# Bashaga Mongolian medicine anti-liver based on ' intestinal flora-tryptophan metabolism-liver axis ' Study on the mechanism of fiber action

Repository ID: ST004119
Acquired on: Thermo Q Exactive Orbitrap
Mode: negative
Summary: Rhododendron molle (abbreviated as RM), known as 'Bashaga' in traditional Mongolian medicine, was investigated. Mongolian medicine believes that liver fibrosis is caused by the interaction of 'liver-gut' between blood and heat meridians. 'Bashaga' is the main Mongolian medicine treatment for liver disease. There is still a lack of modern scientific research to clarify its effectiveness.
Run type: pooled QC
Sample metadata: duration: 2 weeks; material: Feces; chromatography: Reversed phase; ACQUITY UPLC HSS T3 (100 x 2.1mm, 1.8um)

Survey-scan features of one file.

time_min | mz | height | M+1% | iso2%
6.36 | 451.3059 | 2.9e4 | - | -
6.36 | 125.8977 | 2.7e4 | - | -
6.40 | 163.9277 | 3.4e5 | - | -
6.40 | 603.2616 | 2.5e5 | 45 | 21
6.40 | 525.3196 | 2.2e5 | 28 | -
6.40 | 104.9267 | 2.1e5 | - | -
6.40 | 455.2471 | 1.9e5 | 20 | 26
6.40 | 297.8270 | 1.4e5 | - | -
6.40 | 557.2564 | 1.1e5 | - | -
6.40 | 222.9129 | 8.8e4 | - | -
6.40 | 469.2961 | 7.3e4 | - | -
6.40 | 467.2468 | 5.6e4 | - | -
6.40 | 602.2540 | 5.3e4 | - | -
6.40 | 189.9306 | 5.3e4 | - | -
6.40 | 315.8251 | 5.0e4 | - | -
6.40 | 178.9226 | 4.1e4 | - | -
6.40 | 307.1913 | 3.6e4 | - | -
6.40 | 350.8577 | 2.4e4 | - | -
6.44 | 538.3137 | 2.2e5 | 26 | -
6.44 | 391.2855 | 1.8e5 | - | -
6.44 | 178.9149 | 1.7e5 | - | -
6.44 | 584.2122 | 1.2e5 | 40 | -
6.44 | 320.8861 | 1.1e5 | - | -
6.44 | 537.3247 | 8.5e4 | - | -
6.44 | 387.2540 | 8.3e4 | - | -
6.44 | 278.8530 | 7.4e4 | - | -
6.44 | 389.1999 | 6.2e4 | - | -
6.44 | 266.1032 | 6.1e4 | - | -
6.44 | 508.3352 | 5.5e4 | - | -
6.44 | 550.1867 | 5.2e4 | - | -
6.44 | 467.3008 | 3.8e4 | - | -
6.44 | 174.9325 | 3.0e4 | - | -
6.47 | 505.3535 | 5.4e5 | 30 | -
6.47 | 641.4628 | 4.1e5 | - | -
6.47 | 759.4312 | 3.0e5 | - | -
6.47 | 564.3324 | 2.5e5 | - | -
6.47 | 622.1861 | 1.9e5 | - | -
6.47 | 482.2520 | 1.4e5 | - | -
6.47 | 487.3427 | 1.4e5 | - | -
6.47 | 425.2906 | 7.3e4 | - | -
6.47 | 449.2903 | 6.4e4 | - | -
6.47 | 539.3585 | 5.5e4 | - | -
6.47 | 476.7757 | 5.3e4 | - | -
6.47 | 495.2781 | 5.2e4 | - | -
6.47 | 498.2972 | 4.1e4 | - | -
6.47 | 275.9058 | 3.4e4 | - | -
6.47 | 513.3427 | 3.1e4 | - | -
6.47 | 197.9095 | 2.9e4 | - | -
6.47 | 170.8699 | 2.8e4 | - | -
6.47 | 513.2882 | 2.8e4 | - | -
6.47 | 393.2643 | 2.7e4 | - | -
6.47 | 523.2717 | 2.6e4 | - | -
6.47 | 163.9125 | 2.6e4 | - | -
6.47 | 177.0912 | 2.4e4 | - | -
6.51 | 103.9189 | 3.1e5 | - | -
6.51 | 239.9032 | 2.5e5 | - | -
6.51 | 445.2958 | 1.9e5 | 33 | -
6.51 | 621.3999 | 1.4e5 | - | -
6.51 | 193.9099 | 1.4e5 | - | -
6.51 | 441.3005 | 7.7e4 | - | -
6.51 | 247.8920 | 6.8e4 | - | -
6.51 | 299.8240 | 4.7e4 | - | -
6.51 | 225.8969 | 2.8e4 | - | -
6.51 | 343.8196 | 2.4e4 | - | -
6.51 | 461.2910 | 2.4e4 | - | -
6.55 | 684.1165 | 2.2e5 | 34 | -
6.55 | 555.1765 | 1.4e5 | - | -
6.55 | 536.1914 | 1.1e5 | - | -
6.55 | 584.1921 | 1.1e5 | - | -
6.55 | 606.1741 | 1.0e5 | - | -
6.55 | 528.1581 | 6.1e4 | - | -
6.55 | 701.1072 | 3.7e4 | - | -
6.55 | 501.2576 | 3.0e4 | - | -
6.58 | 899.5134 | 2.9e5 | - | -
6.58 | 241.2165 | 2.6e5 | - | -
6.58 | 509.2958 | 2.0e5 | 24 | -
6.58 | 493.3535 | 1.9e5 | 37 | -
6.58 | 581.1689 | 1.8e5 | 24 | -
6.58 | 642.4662 | 1.7e5 | - | -
6.58 | 497.2942 | 1.6e5 | - | -
6.58 | 496.2209 | 1.4e5 | - | -
6.58 | 574.2367 | 1.2e5 | - | -
6.58 | 391.2160 | 9.2e4 | - | -
6.58 | 579.1897 | 8.8e4 | - | -
6.58 | 487.3062 | 8.7e4 | - | -
6.58 | 568.2197 | 8.7e4 | - | -
6.58 | 608.2182 | 6.9e4 | - | -
6.58 | 180.8302 | 6.4e4 | - | -
6.58 | 543.2579 | 5.9e4 | - | -
6.58 | 109.5654 | 5.2e4 | - | -
6.58 | 197.7981 | 5.0e4 | - | -
6.58 | 623.1645 | 4.9e4 | - | -
6.58 | 550.2392 | 4.8e4 | - | -
6.58 | 195.8010 | 3.1e4 | - | -
6.62 | 245.8944 | 3.9e5 | - | -
6.62 | 473.3633 | 2.5e5 | - | -
6.62 | 323.2226 | 2.4e5 | - | -
6.62 | 345.2103 | 2.0e5 | - | -
6.62 | 537.2890 | 1.5e5 | 27 | -
6.62 | 249.1493 | 1.5e5 | - | -
